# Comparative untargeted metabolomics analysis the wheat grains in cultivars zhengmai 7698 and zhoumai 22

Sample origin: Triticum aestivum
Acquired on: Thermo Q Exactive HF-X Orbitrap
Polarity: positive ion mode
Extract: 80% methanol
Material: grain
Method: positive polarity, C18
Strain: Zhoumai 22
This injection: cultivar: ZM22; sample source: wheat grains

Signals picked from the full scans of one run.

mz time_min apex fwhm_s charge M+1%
464.3057 6.72 3.3e7 4 1 36
288.2893 6.73 3.6e8 4 1 19
119.0856 6.73 1.2e8 5 1 9
409.1256 6.73 4.5e7 5 1 24
453.1669 6.75 2.2e8 8 1 27
409.2558 6.76 8.6e7 6 1 23
426.3727 6.76 4.4e7 4 1 33
381.3108 6.81 9.0e7 4 1 24
244.2634 6.82 6.0e7 4 1 15
403.2929 6.82 5.7e7 5 1 24
304.2844 6.82 3.4e7 4 1 23
478.3207 6.84 3.1e9 5 1 38
149.0121 6.85 1.1e8 12 - -
195.1016 6.85 4.6e7 4 1 12
167.0702 6.85 3.0e7 4 1 9
239.1616 6.87 1.1e8 4 1 17
288.2893 6.88 2.7e8 5 1 18
411.2710 6.90 4.8e8 5 1 23
279.2317 6.90 3.6e7 4 1 21
337.2344 6.91 2.8e8 4 1 20
359.2167 6.91 3.7e7 4 1 20
304.2844 6.94 1.0e8 4 1 18
172.1695 6.95 1.7e8 4 1 11
251.1254 6.95 6.0e7 4 1 14
194.1517 6.96 6.3e7 4 1 11
244.2636 6.97 3.6e7 4 1 19
428.3887 6.97 3.4e7 5 1 33
292.2247 7.05 3.6e7 5 1 16
149.0121 7.06 1.2e8 17 - -
337.0748 7.06 5.7e7 5 1 23
515.2624 7.10 3.4e8 5 1 31
316.3209 7.16 3.0e7 5 1 21
335.2190 7.17 1.1e8 6 1 21
337.2345 7.19 2.8e8 4 1 21
359.2169 7.19 3.6e7 5 1 20
149.0121 7.20 1.2e8 4 - -
391.2453 7.20 6.1e7 5 1 24
149.0121 7.23 1.2e8 4 - -
235.1693 7.25 5.7e7 4 1 15
338.2664 7.25 4.5e7 6 1 19
316.2246 7.26 6.2e7 21 1 20
316.3209 7.29 9.0e7 4 1 21
267.1566 7.34 1.5e8 4 1 14
334.2351 7.34 5.9e7 9 1 20
186.1854 7.34 4.8e7 4 1 11
316.2846 7.34 4.5e7 5 1 20
149.0121 7.35 1.3e8 13 - -
441.2244 7.48 1.7e8 6 1 27
316.3209 7.48 5.0e7 4 1 21
300.2897 7.48 3.9e7 4 1 20
322.2716 7.48 3.2e7 4 1 22
393.2608 7.49 1.5e8 5 1 25
315.1929 7.49 3.1e7 5 1 18
391.2452 7.50 7.0e7 6 1 24
301.1407 7.53 5.9e8 9 1 18
317.2085 7.53 1.3e8 5 1 20
149.0121 7.53 1.2e8 4 - -
149.0233 7.53 4.9e7 9 1 9
163.0389 7.53 4.5e7 9 1 9
280.2634 7.53 3.5e7 7 1 22
320.2556 7.54 2.9e8 7 1 20
277.2161 7.54 4.4e7 6 1 21
332.3157 7.54 3.2e7 4 1 20
281.1723 7.54 3.1e7 9 1 17
318.2999 7.62 1.7e8 4 1 19
340.2820 7.62 1.1e8 4 1 19
293.2087 7.62 3.3e7 7 1 17
278.2478 7.66 4.6e7 9 - -
318.2401 7.67 7.2e8 9 1 21
149.0121 7.67 1.3e8 8 - -
336.2507 7.67 7.1e7 8 1 20
296.2584 7.67 5.1e7 8 - -
411.0936 7.69 6.1e7 5 1 29
320.2557 7.75 2.6e8 6 1 20
325.2273 7.75 7.9e7 5 1 23
116.9861 7.75 7.6e7 164 - -
347.2092 7.75 3.0e7 4 1 22
200.2009 7.76 2.8e8 4 1 14
222.1828 7.76 1.4e8 4 1 13
318.2122 7.79 4.3e7 5 1 11
369.2610 7.80 5.3e7 4 1 19
335.2191 7.85 3.3e7 5 1 18
393.2609 7.85 7.9e7 9 1 22
319.2241 7.86 4.2e8 5 1 21
279.2317 7.86 1.3e8 5 1 20
341.2062 7.86 8.2e7 5 1 20
738.5484 7.86 3.7e7 44 1 44
149.0121 7.89 1.2e8 6 - -
324.2874 7.89 5.1e7 4 1 22
302.3053 7.89 4.7e7 4 1 20
395.2769 7.89 4.4e7 5 1 23
317.2084 7.90 2.1e8 12 - -
295.2250 7.90 4.3e7 12 - -
311.1261 7.93 2.0e8 5 1 13
425.2143 7.94 1.1e8 5 1 22
309.2035 7.96 7.5e7 5 1 17
597.4124 7.96 3.0e7 19 1 40
297.2036 8.01 4.7e7 4 1 17
699.3559 8.02 4.0e7 5 1 37
149.0121 8.10 1.2e8 19 - -
